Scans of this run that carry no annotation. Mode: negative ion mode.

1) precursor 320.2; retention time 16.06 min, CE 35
158.2,11.9
167.9,7.9
177.3,10.9
183.5,9.9
191.5,12.9
193.5,13.9
195.6,6.9
200.6,10.9
203.3,4.0
211.5,8.9
215.4,30.7
231.6,8.9
234.3,9.9
259.1,7.9
271.3,7.9
275.4,5.9
277.5,29.7
279.0,9.9
299.5,100.0
300.5,5.9

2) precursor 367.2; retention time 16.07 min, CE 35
168.1,7.2
188.2,5.0
192.5,9.8
210.0,9.6
214.3,10.1
217.6,7.9
218.5,9.1
220.7,8.4
222.3,24.5
228.1,3.8
236.5,12.0
242.4,20.6
260.2,12.2
262.3,10.1
266.4,7.4
278.3,9.1
282.4,18.5
286.4,8.4
298.4,17.5
301.3,6.5
302.5,13.2
304.7,3.4
306.4,64.3
318.4,7.2
322.5,9.8
326.4,100.0
338.4,11.3
346.5,74.1

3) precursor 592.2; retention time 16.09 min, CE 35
248.0,19.8
298.3,30.6
300.4,19.0
310.2,24.8
315.5,19.8
319.2,45.4
321.5,26.4
323.5,30.6
324.5,27.3
326.6,19.8
331.4,27.3
342.4,20.6
343.3,24.0
358.5,26.4
367.4,38.8
376.4,24.8
379.4,26.4
385.4,58.7
387.4,54.5
399.5,26.4
403.3,50.4
405.5,45.4
407.2,100.0
421.8,19.8
425.8,27.3
427.4,30.6
443.4,22.3
451.4,50.4
467.5,19.0
471.6,35.5
487.4,48.8
491.5,80.2
511.6,35.5
531.5,64.4
551.6,71.0
571.5,70.2

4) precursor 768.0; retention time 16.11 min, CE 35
318.4,36.1
319.4,20.4
323.5,20.4
333.5,21.3
353.6,26.9
389.3,77.8
392.1,25.9
406.0,33.3
416.3,41.7
422.5,22.2
431.5,63.9
432.2,24.1
455.4,29.6
457.2,46.3
461.3,23.1
463.3,26.9
467.6,34.3
469.3,22.2
479.4,27.8
503.4,65.7
516.5,24.1
547.5,28.7
561.4,24.1
567.4,22.2
607.7,31.5
623.8,38.9
627.7,48.1
639.4,38.9
647.6,25.0
659.7,25.0
667.7,47.2
687.7,30.6
707.8,31.5
727.7,62.1
747.8,82.4
767.7,100.0

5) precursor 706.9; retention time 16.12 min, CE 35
342.5,15.8
346.5,46.6
358.2,18.0
376.6,31.6
394.5,17.3
398.5,15.8
402.6,28.6
416.3,16.5
422.4,30.8
428.4,31.6
434.6,24.8
438.3,21.1
442.4,25.6
460.4,41.4
462.5,21.1
464.5,21.1
480.5,16.5
482.5,29.3
500.4,17.3
502.5,25.6
518.6,19.5
522.5,25.6
542.5,32.3
546.6,30.1
560.6,27.1
578.6,18.0
580.5,17.3
586.6,43.6
602.7,32.3
606.5,71.4
608.8,21.8
626.8,27.8
646.8,22.6
666.6,36.8
686.7,16.5
706.7,100.0

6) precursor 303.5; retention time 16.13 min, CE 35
154.3,39.8
155.2,12.3
157.3,4.9
172.1,5.6
196.3,100.0
197.3,70.0
198.3,6.6
204.0,3.6
211.3,7.2
216.3,4.8
223.3,4.4
238.5,11.5
239.4,10.8
243.4,10.7
256.4,10.3
257.5,4.4
258.3,4.3
263.1,3.1
283.2,6.7
303.4,51.7

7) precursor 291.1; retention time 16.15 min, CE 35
128.2,4.0
130.4,5.4
142.5,7.4
162.3,12.0
166.4,26.1
181.8,3.7
186.3,100.0
204.5,5.4
206.5,23.8
207.6,10.0
210.3,8.7
218.5,9.0
220.3,11.0
222.4,11.4
226.3,6.7
230.3,21.4
242.2,4.7
246.4,4.7
250.6,25.4
262.6,28.4
270.4,33.1

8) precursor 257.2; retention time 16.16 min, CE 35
136.2,3.5
154.3,100.0
188.3,5.1
194.4,4.7
196.4,72.8
197.2,3.8
216.4,7.6
236.3,6.4
238.4,25.0

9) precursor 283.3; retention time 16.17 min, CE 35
116.2,18.5
138.2,56.8
158.4,50.7
159.0,13.6
174.5,18.5
178.2,23.5
179.0,7.4
180.4,56.8
182.6,16.1
194.5,25.9
196.4,23.5
198.4,38.3
198.8,16.1
202.5,59.3
214.5,49.4
216.2,27.1
220.5,25.9
222.2,100.0
223.3,7.4
238.5,32.1
239.9,37.0
242.4,80.3
262.3,79.0
264.5,27.1
283.6,54.3

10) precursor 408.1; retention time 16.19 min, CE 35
178.1,5.4
229.4,7.2
233.3,9.5
239.4,8.1
243.6,9.1
251.7,6.8
263.3,14.9
264.4,7.2
299.3,18.1
301.4,8.1
303.4,27.6
305.2,4.5
307.5,32.1
315.4,6.8
319.4,24.9
321.2,8.1
323.4,24.0
327.5,64.7
339.5,16.7
340.3,14.0
347.4,100.0
359.4,4.1
360.1,6.8
361.4,3.6
363.5,7.2
365.2,6.8
367.4,59.7
379.3,3.6
387.5,100.0
388.4,6.3
389.5,18.1
390.6,6.8

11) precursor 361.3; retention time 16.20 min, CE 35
176.5,7.1
192.5,7.1
208.3,21.4
212.6,7.1
216.5,38.6
228.9,17.9
232.3,20.7
235.0,11.4
236.3,46.4
254.4,11.4
256.8,14.3
260.4,7.1
276.3,42.1
292.5,17.2
299.9,65.7
300.5,87.2
312.4,19.3
314.4,22.9
317.3,16.4
320.5,85.0
321.7,12.9
332.2,3.6
340.5,100.0
341.5,30.7
361.4,25.7

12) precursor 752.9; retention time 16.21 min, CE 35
314.3,15.3
336.4,36.1
340.4,100.0
358.8,37.5
374.5,16.7
388.4,16.7
396.6,20.8
400.4,20.8
404.3,19.4
418.4,20.8
435.4,16.7
442.4,16.7
459.0,25.0
462.2,16.7
474.8,26.4
480.3,16.7
482.2,33.3
486.5,22.2
488.3,18.1
494.4,33.3
498.7,16.7
505.7,25.0
508.5,45.8
520.6,15.3
526.4,34.7
546.8,16.7
548.5,22.2
550.6,41.7
586.7,32.0
612.7,30.6
646.8,61.1
652.6,50.0
672.7,59.8
692.7,16.7
732.6,16.7
752.7,75.0

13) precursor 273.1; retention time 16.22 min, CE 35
108.3,5.8
140.4,5.3
166.5,7.4
168.7,53.9
180.4,20.6
186.4,12.2
188.4,28.6
192.2,3.2
198.5,5.8
204.4,27.5
208.2,6.9
208.6,8.5
210.7,6.3
212.2,37.5
224.5,16.4
228.2,14.3
232.5,100.0
244.4,37.0
252.4,61.9

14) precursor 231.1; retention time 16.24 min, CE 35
116.1,5.7
126.3,18.9
140.3,43.4
142.2,13.2
150.4,30.2
152.6,22.6
162.2,7.5
170.6,39.6
182.3,43.4
190.5,94.3
202.6,26.4
210.4,100.0
210.7,15.1

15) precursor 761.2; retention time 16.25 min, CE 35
358.7,15.2
362.3,6.7
380.4,5.7
386.6,19.2
402.4,16.3
404.7,50.3
408.8,6.0
416.5,5.0
418.6,5.7
430.4,7.4
434.4,7.1
440.6,9.9
448.3,7.4
450.5,5.0
456.4,10.3
466.3,5.0
467.2,5.7
476.4,9.9
478.5,5.0
490.7,5.7
494.5,7.4
502.5,5.0
514.4,7.4
516.6,8.2
532.7,9.2
537.4,6.4
540.6,9.2
554.7,7.8
560.0,6.4
580.6,10.6
596.7,11.3
600.6,14.9
715.2,100.0
720.6,9.9
740.7,13.5
760.8,23.4

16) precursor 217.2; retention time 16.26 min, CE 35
126.5,12.9
128.4,9.8
130.3,22.7
144.4,9.8
148.2,15.3
152.1,9.2
152.5,23.9
154.2,7.4
155.2,7.4
156.4,100.0
157.4,16.6
166.6,9.8
168.3,34.4
170.4,7.4
170.9,7.4
172.2,11.0
176.4,49.7
196.4,59.5
197.2,3.7
198.1,8.6
200.8,3.7
217.4,17.2

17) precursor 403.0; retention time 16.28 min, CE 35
122.4,13.4
155.1,7.5
204.2,6.8
212.5,10.1
226.2,3.3
236.5,9.2
254.3,6.8
255.5,10.3
256.5,8.4
258.3,30.3
266.4,10.8
278.4,27.0
294.4,9.9
295.9,9.2
298.2,45.3
302.5,28.4
303.3,4.0
304.0,7.3
305.2,5.6
306.4,4.2
314.5,38.0
316.5,11.0
318.6,23.7
322.5,72.7
332.3,4.7
334.4,24.4
338.4,11.3
342.4,96.5
354.6,11.3
356.9,6.8
358.4,10.6
360.5,22.5
362.4,57.7
374.4,4.9
382.4,100.0
384.4,4.9

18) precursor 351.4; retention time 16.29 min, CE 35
178.1,6.5
194.3,13.0
198.5,15.1
202.3,10.3
206.4,10.3
209.0,8.6
216.4,6.5
220.2,4.9
221.8,8.6
222.4,10.8
226.4,40.0
244.2,9.2
246.4,15.7
247.5,6.5
270.4,8.6
286.3,5.4
290.4,20.0
302.3,11.3
302.9,11.3
303.5,10.3
304.7,4.9
308.1,5.4
310.6,100.0
330.5,76.7
351.5,36.7

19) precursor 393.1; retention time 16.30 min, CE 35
136.2,5.5
162.2,10.0
182.2,8.3
190.1,4.4
209.0,3.3
216.3,5.3
220.5,5.0
222.2,3.0
224.2,6.4
226.5,6.6
228.4,4.7
236.5,5.0
248.5,6.1
266.6,5.8
268.4,16.6
280.2,4.4
284.2,10.2
286.2,6.1
288.4,15.0
292.5,5.5
300.5,6.1
304.4,16.9
306.4,15.5
308.4,13.8
312.3,35.4
316.5,10.8
324.5,38.5
326.4,10.2
328.4,15.5
332.4,66.2
333.7,7.5
344.4,19.4
352.4,91.4
372.5,100.0
374.4,5.8

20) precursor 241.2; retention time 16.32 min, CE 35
116.3,48.5
117.7,28.4
132.4,100.0
136.3,25.4
154.2,20.7
155.1,10.6
156.3,26.0
159.1,6.5
167.6,13.0
172.3,11.2
176.5,33.1
180.3,23.7
192.5,44.9
196.5,73.3
197.1,5.9
197.6,14.2
200.5,36.7
201.1,3.5
212.2,4.7
220.4,97.5
221.0,8.9

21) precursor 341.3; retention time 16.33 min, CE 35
154.2,4.3
192.2,4.1
196.3,41.4
197.2,5.0
216.4,10.8
236.5,9.2
238.4,100.0
239.4,3.6
256.3,3.5
260.4,5.9
280.4,48.5
300.4,16.2
320.5,17.6

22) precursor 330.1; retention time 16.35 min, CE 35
171.5,98.4
173.5,36.9
179.1,43.1
181.3,15.4
196.2,9.2
197.6,46.1
200.2,9.2
204.3,15.4
205.8,27.7
209.3,15.4
219.4,27.7
221.5,41.5
222.3,4.6
229.2,7.7
233.6,18.4
241.4,27.7
243.7,30.8
245.2,7.7
249.6,33.8
263.3,32.3
269.4,96.9
283.6,43.1
285.9,15.4
288.8,3.1
289.3,75.4
301.6,21.5
309.3,100.0
309.8,12.3

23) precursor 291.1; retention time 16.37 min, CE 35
108.4,4.0
162.4,30.6
164.3,20.2
166.3,49.2
182.3,4.0
186.4,100.0
189.6,19.4
202.5,4.8
204.5,46.0
206.5,21.8
210.6,51.6
222.2,18.6
230.4,34.7
246.5,8.1
250.4,71.8
262.5,25.0
270.3,52.4
291.1,18.6

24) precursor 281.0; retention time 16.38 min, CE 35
144.1,10.5
192.4,5.2
193.3,4.2
196.4,3.7
200.3,6.3
202.5,6.3
204.3,10.0
217.1,3.1
220.5,100.0
232.3,9.4
240.5,24.1
260.4,66.0
281.2,4.2

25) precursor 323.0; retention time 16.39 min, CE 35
130.1,5.9
151.0,3.7
154.4,11.8
168.0,3.1
178.3,12.7
180.4,11.5
192.4,20.5
198.3,45.3
209.2,6.5
216.4,18.6
218.4,66.1
222.4,10.6
234.3,9.3
236.5,14.0
238.3,18.0
242.2,9.9
254.3,11.2
258.1,5.6
259.0,4.7
260.3,4.3
262.3,29.8
274.4,10.3
276.5,11.5
278.5,13.0
279.8,5.6
282.5,73.9
290.8,5.3
302.3,100.0
304.8,4.7

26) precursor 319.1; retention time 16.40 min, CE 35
112.2,6.5
146.3,8.2
174.4,7.9
182.5,8.5
186.2,17.6
194.5,16.1
196.7,5.1
198.3,5.7
214.4,40.2
218.2,5.7
230.6,13.0
232.4,16.1
234.3,21.8
238.3,15.0
250.4,9.1
258.5,7.9
274.3,5.1
276.3,9.6
278.4,38.5
290.3,4.2
298.3,100.0

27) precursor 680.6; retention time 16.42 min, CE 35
298.3,28.0
335.3,76.0
338.5,24.0
342.4,24.0
344.2,32.0
352.4,32.0
362.4,21.3
390.5,36.0
392.4,20.0
408.5,17.3
414.4,37.3
434.6,32.0
444.3,22.7
456.4,50.7
466.6,32.0
472.7,20.0
474.4,29.3
476.4,52.0
480.7,60.0
496.5,74.7
500.4,18.7
514.4,38.7
516.6,32.0
518.5,20.0
520.6,33.3
534.5,18.7
536.7,69.3
552.6,37.3
574.7,21.3
580.5,36.0
594.1,28.0
600.6,85.4
620.6,58.6
640.5,32.0
660.7,81.3
680.6,100.0

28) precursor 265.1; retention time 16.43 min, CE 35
112.3,29.9
120.3,18.7
129.9,10.3
140.2,19.6
155.1,5.6
156.3,28.0
157.9,3.7
160.2,13.1
164.2,13.1
168.6,11.2
176.1,6.5
178.2,24.3
180.6,28.0
194.4,14.0
200.9,67.3
204.4,55.2
204.8,13.1
216.2,73.8
217.3,12.2
218.6,23.4
220.5,35.5
224.2,4.7
224.6,12.2
244.4,100.0

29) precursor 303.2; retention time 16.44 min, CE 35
154.3,35.4
178.5,4.1
194.4,5.4
196.4,100.0
197.1,10.2
198.0,4.8
222.5,5.2
238.3,18.6
242.4,7.6
254.4,3.0
256.4,8.4
262.2,3.2
262.7,3.3
282.3,5.1
303.4,5.6

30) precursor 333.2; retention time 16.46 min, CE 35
112.3,9.3
146.2,3.1
154.1,3.4
160.1,11.4
180.4,8.6
180.8,8.3
188.7,17.6
206.2,5.9
208.4,26.5
208.9,8.6
212.4,10.7
224.0,13.4
226.4,12.1
228.5,33.1
232.3,6.5
242.6,6.2
244.9,10.3
246.3,3.4
248.4,42.1
250.4,5.5
252.2,21.7
254.2,3.4
262.3,4.5
264.2,9.6
265.0,9.3
268.5,11.4
272.3,48.2
273.3,7.6
284.3,4.5
286.8,4.1
288.4,6.2
289.0,7.6
292.5,22.1
304.5,7.6
305.1,4.1
312.4,100.0

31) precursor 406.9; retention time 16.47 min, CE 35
202.2,6.8
206.4,7.0
234.2,16.1
238.2,4.7
240.2,7.2
242.4,10.0
258.3,4.4
262.3,9.3
274.2,5.8
276.3,5.6
282.4,12.6
296.3,4.0
298.5,18.4
300.4,13.0
302.5,21.7
304.3,5.8
306.5,26.8
316.6,7.5
318.4,54.1
320.3,5.1
322.4,9.6
326.5,39.2
328.2,3.3
336.6,6.1
338.4,21.9
339.8,3.7
340.4,12.8
342.5,7.7
346.4,59.2
358.5,11.2
360.4,17.0
363.4,9.1
366.4,87.4
378.6,8.9
386.5,100.0
388.5,4.7

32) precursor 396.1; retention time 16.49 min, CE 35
164.4,15.9
199.0,3.8
202.9,5.7
207.5,8.0
222.4,12.9
223.0,4.2
225.8,4.2
230.3,6.8
239.2,5.3
245.3,4.2
246.2,6.4
251.4,14.2
252.9,4.2
269.1,5.3
271.5,21.6
275.4,20.1
287.3,7.8
291.4,12.3
295.3,10.0
303.4,8.7
307.4,31.2
311.5,10.0
312.3,5.7
315.5,62.8
317.3,10.8
327.5,17.0
329.4,14.4
335.5,77.4
336.4,6.1
337.2,6.4
347.5,8.5
349.6,15.5
355.4,100.0
363.3,7.2
375.5,93.5
377.5,11.0

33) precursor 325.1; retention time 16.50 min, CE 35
153.3,4.4
168.4,5.6
170.2,4.4
178.7,4.4
182.6,6.6
190.8,4.6
192.2,5.8
196.2,4.4
200.4,10.2
216.3,5.3
216.8,5.4
218.4,4.9
220.4,8.6
240.4,7.9
244.5,15.3
256.5,4.0
264.4,16.3
281.7,4.4
284.3,19.9
304.4,100.0

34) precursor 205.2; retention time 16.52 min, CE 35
108.4,7.7
116.3,38.5
120.3,100.0
140.3,24.0
144.4,9.6
156.3,26.0
158.3,11.5
160.3,54.8
164.3,37.5
164.9,15.4
175.9,3.8
176.4,17.3
184.2,21.2
184.8,15.4
205.6,18.3

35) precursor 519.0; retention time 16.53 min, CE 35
302.4,23.9
303.9,16.8
305.2,22.1
306.6,38.9
310.2,17.7
314.5,64.6
318.3,20.4
322.4,18.6
326.4,16.8
328.3,40.7
330.4,66.4
331.5,31.9
334.4,77.0
336.5,18.6
338.6,15.9
346.3,15.9
350.4,52.2
354.4,94.7
356.5,50.5
358.4,24.8
366.4,28.3
368.7,44.3
370.5,26.6
374.4,100.0
378.5,21.2
394.4,52.2
398.3,23.0
410.4,25.7
414.4,33.6
418.5,79.6
420.0,23.9
438.3,33.6
458.3,56.6
472.8,77.0
478.4,94.7
498.4,100.0

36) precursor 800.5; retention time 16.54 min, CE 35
304.5,10.6
306.4,21.2
310.4,15.9
318.6,15.9
326.2,13.3
336.8,23.9
338.5,11.5
346.4,17.7
356.4,10.6
377.9,15.9
380.7,25.7
416.4,14.2
418.5,14.2
422.8,13.3
430.5,13.3
448.3,20.3
454.3,15.0
472.4,14.2
490.5,17.7
516.5,17.7
532.5,11.5
534.5,15.9
546.6,17.7
556.6,10.6
572.9,13.3
596.6,23.9
614.6,16.8
632.6,23.9
680.6,27.4
700.6,12.4
720.6,12.4
740.6,11.5
742.3,14.2
760.9,10.6
780.6,24.8
800.6,100.0

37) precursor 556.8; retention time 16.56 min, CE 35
304.5,14.9
306.7,15.7
316.4,11.7
324.5,7.6
332.5,22.2
334.4,7.9
352.5,19.0
362.5,11.1
364.3,7.0
366.6,7.9
370.3,11.7
372.3,36.3
376.4,11.1
386.7,10.8
388.3,7.6
390.5,8.7
392.5,19.8
396.5,13.5
412.4,14.1
416.5,11.7
428.3,13.5
430.4,9.8
432.5,19.2
436.4,13.0
448.4,13.0
450.3,11.4
452.4,16.0
456.4,16.0
468.5,8.4
472.2,7.6
476.5,35.2
496.5,36.9
510.7,8.1
516.5,20.9
536.5,26.6
556.5,100.0

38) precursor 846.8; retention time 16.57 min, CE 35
316.4,26.5
330.4,26.5
356.7,32.3
404.5,39.7
408.7,20.6
414.4,25.0
442.4,29.4
470.4,60.3
472.8,52.9
492.6,20.6
496.6,30.9
498.5,23.5
519.6,26.5
524.7,44.1
536.9,35.3
540.7,32.3
542.5,32.3
550.2,22.1
580.8,27.9
582.5,22.1
584.8,26.5
592.6,26.5
598.5,25.0
600.9,29.4
602.7,47.1
614.4,26.5
620.5,26.5
622.6,100.0
640.5,22.1
682.7,30.9
706.6,89.7
726.6,22.1
766.7,52.9
786.8,42.7
826.9,61.8
846.8,64.7

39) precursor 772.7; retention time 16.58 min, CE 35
280.6,22.6
282.4,33.0
308.8,43.5
310.5,30.4
336.2,23.5
364.7,18.3
396.3,17.4
438.3,19.1
440.4,30.4
452.5,20.9
464.5,58.3
478.3,20.9
484.4,23.5
488.5,39.1
500.4,26.1
506.5,22.6
528.7,34.8
530.5,20.9
546.5,50.4
548.3,16.5
562.6,17.4
568.6,27.0
572.6,35.6
580.6,20.0
586.6,36.5
588.6,38.3
592.6,25.2
612.6,32.2
644.8,20.9
668.6,20.9
672.6,31.3
686.6,16.5
712.7,39.1
732.7,59.1
752.7,22.6
772.8,100.0

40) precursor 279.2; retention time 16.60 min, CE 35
114.4,5.6
134.1,8.1
150.2,8.1
152.6,12.9
164.4,6.5
180.4,11.3
190.7,11.3
192.6,9.7
194.6,16.9
210.2,9.7
214.2,15.3
218.4,100.0
220.6,6.5
230.4,33.1
232.5,6.5
234.3,45.2
238.3,78.3
246.6,4.8
250.6,24.2
258.5,56.5

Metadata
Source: Mus musculus
Mass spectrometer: ABI Sciex 5500 QTrap
Run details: method: EMS with IDA, negative mode, C18; genotype: wild type; time: embryonic day 18.5; material: embryonic eye lens; sample source: Eye lens tissue
Dataset: Deficiency in glutathione peroxidase 4 (GPX4) results in abnormal lens development and newborn cataract
Repository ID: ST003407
